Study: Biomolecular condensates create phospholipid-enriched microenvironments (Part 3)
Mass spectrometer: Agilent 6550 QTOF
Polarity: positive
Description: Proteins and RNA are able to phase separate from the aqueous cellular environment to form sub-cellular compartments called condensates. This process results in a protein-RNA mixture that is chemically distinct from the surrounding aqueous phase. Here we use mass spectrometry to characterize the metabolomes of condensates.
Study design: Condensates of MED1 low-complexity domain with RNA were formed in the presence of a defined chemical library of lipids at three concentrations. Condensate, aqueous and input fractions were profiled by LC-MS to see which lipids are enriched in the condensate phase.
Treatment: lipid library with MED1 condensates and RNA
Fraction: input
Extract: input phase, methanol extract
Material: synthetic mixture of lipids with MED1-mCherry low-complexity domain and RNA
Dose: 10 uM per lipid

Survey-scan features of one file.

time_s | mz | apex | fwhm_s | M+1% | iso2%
1026 | 673.117 | 2.8e4 | 159 | - | -
1026 | 341.243 | 4.0e3 | 54 | - | -
1026 | 397.343 | 3.7e3 | 14 | - | -
1026 | 715.490 | 3.6e3 | 50 | - | -
1026 | 387.285 | 3.3e3 | 12 | - | -
1026 | 243.161 | 2.8e3 | 13 | - | -
1026 | 169.087 | 2.7e3 | 8 | - | -
1026 | 222.148 | 2.4e3 | 38 | - | -
1026 | 401.264 | 2.1e3 | 12 | - | -
1027 | 352.256 | 1.2e4 | 66 | - | -
1027 | 311.204 | 5.6e3 | 10 | - | -
1027 | 286.240 | 3.0e3 | 16 | - | -
1027 | 645.499 | 2.9e3 | 112 | - | -
1027 | 181.122 | 2.8e3 | 45 | - | -
1027 | 261.242 | 2.4e3 | 19 | - | -
1027 | 392.288 | 2.3e3 | 44 | - | -
1027 | 246.170 | 2.2e3 | 16 | - | -
1028 | 102.091 | 3.0e3 | 19 | - | -
1028 | 833.656 | 2.8e3 | 22 | - | -
1028 | 300.256 | 2.6e3 | 5 | - | -
1028 | 141.113 | 2.4e3 | 7 | - | -
1029 | 299.234 | 5.7e3 | 17 | - | -
1029 | 223.169 | 2.9e3 | 14 | - | -
1029 | 250.184 | 1.9e3 | 6 | - | -
1030 | 674.120 | 7.1e3 | 141 | - | -
1030 | 327.259 | 6.9e3 | 40 | - | -
1030 | 266.212 | 3.2e3 | 41 | - | -
1030 | 169.123 | 2.4e3 | 12 | - | -
1030 | 227.128 | 2.4e3 | 21 | - | -
1030 | 450.342 | 2.3e3 | 43 | - | -
1030 | 219.175 | 2.2e3 | 29 | - | -
1030 | 266.179 | 2.1e3 | 14 | - | -
1031 | 309.041 | 1.4e4 | 65 | - | -
1031 | 473.265 | 1.3e4 | 190 | - | -
1031 | 259.192 | 3.7e3 | 14 | - | -
1031 | 355.323 | 3.2e3 | 22 | - | -
1031 | 137.060 | 2.8e3 | 22 | - | -
1031 | 328.280 | 2.6e3 | 14 | - | -
1031 | 443.343 | 2.6e3 | 29 | - | -
1031 | 339.290 | 2.6e3 | 25 | - | -
1031 | 1018.118 | 2.5e3 | 27 | - | -
1031 | 253.215 | 2.4e3 | 17 | - | -
1031 | 139.094 | 2.3e3 | 35 | - | -
1031 | 165.056 | 2.1e3 | 13 | - | -
1031 | 272.225 | 2.1e3 | 8 | - | -
1032 | 271.199 | 4.0e3 | 50 | - | -
1032 | 339.228 | 3.6e3 | 96 | - | -
1032 | 279.268 | 1.9e3 | 21 | - | -
1032 | 349.306 | 1.8e3 | 10 | - | -
1033 | 217.105 | 3.5e3 | 116 | - | -
1033 | 328.290 | 2.1e3 | 16 | - | -
1033 | 335.290 | 2.1e3 | 7 | - | -
1033 | 228.203 | 1.7e3 | 16 | - | -
1033 | 252.128 | 1.6e3 | 7 | - | -
1034 | 411.358 | 4.2e3 | 124 | - | -
1034 | 357.306 | 3.1e3 | 5 | - | -
1034 | 260.183 | 2.9e3 | 15 | - | -
1034 | 345.273 | 2.6e3 | 4 | - | -
1034 | 427.386 | 2.6e3 | 24 | - | -
1034 | 170.126 | 2.5e3 | 6 | - | -
1034 | 190.107 | 2.1e3 | 9 | - | -
1034 | 345.201 | 1.7e3 | 5 | - | -
1035 | 307.300 | 3.3e3 | 89 | - | -
1035 | 195.068 | 3.0e3 | 11 | - | -
1035 | 230.176 | 2.7e3 | 18 | - | -
1035 | 365.263 | 2.6e3 | 21 | - | -
1035 | 297.206 | 2.4e3 | 32 | - | -
1035 | 265.213 | 2.3e3 | 33 | - | -
1035 | 455.384 | 2.2e3 | 36 | - | -
1035 | 273.213 | 2.1e3 | 12 | - | -
1035 | 244.194 | 2.0e3 | 10 | - | -
1035 | 207.137 | 1.8e3 | 8 | - | -
1036 | 218.139 | 2.8e3 | 28 | - | -
1036 | 415.353 | 2.1e3 | 14 | - | -
1036 | 308.227 | 1.8e3 | 8 | - | -
1037 | 371.257 | 2.6e3 | 11 | - | -
1037 | 356.310 | 2.6e3 | 12 | - | -
1037 | 253.179 | 2.4e3 | 14 | - | -
1037 | 675.121 | 2.3e3 | 29 | - | -
1037 | 384.346 | 2.2e3 | 9 | - | -
1037 | 353.305 | 1.9e3 | 16 | - | -
1037 | 163.041 | 1.8e3 | 19 | - | -
1037 | 127.077 | 1.7e3 | 12 | - | -
1037 | 443.001 | 1.7e3 | 8 | - | -
1038 | 1053.134 | 2.8e3 | 110 | - | -
1038 | 212.174 | 2.8e3 | 17 | - | -
1038 | 328.215 | 2.5e3 | 39 | - | -
1039 | 336.237 | 8.8e3 | 160 | - | -
1039 | 660.082 | 6.4e3 | 38 | 32 | -
1039 | 638.100 | 3.7e3 | 38 | - | -
1039 | 287.196 | 3.7e3 | 111 | - | -
1039 | 387.284 | 2.7e3 | 39 | - | -
1039 | 287.229 | 2.7e3 | 11 | - | -
1039 | 331.223 | 2.4e3 | 29 | - | -
1039 | 219.139 | 2.3e3 | 42 | - | -
1039 | 734.976 | 2.1e3 | 21 | - | -
1039 | 276.196 | 1.9e3 | 10 | - | -
1040 | 318.938 | 5.5e3 | 60 | - | -
1040 | 353.261 | 4.5e3 | 12 | - | -
1040 | 276.159 | 2.9e3 | 12 | - | -
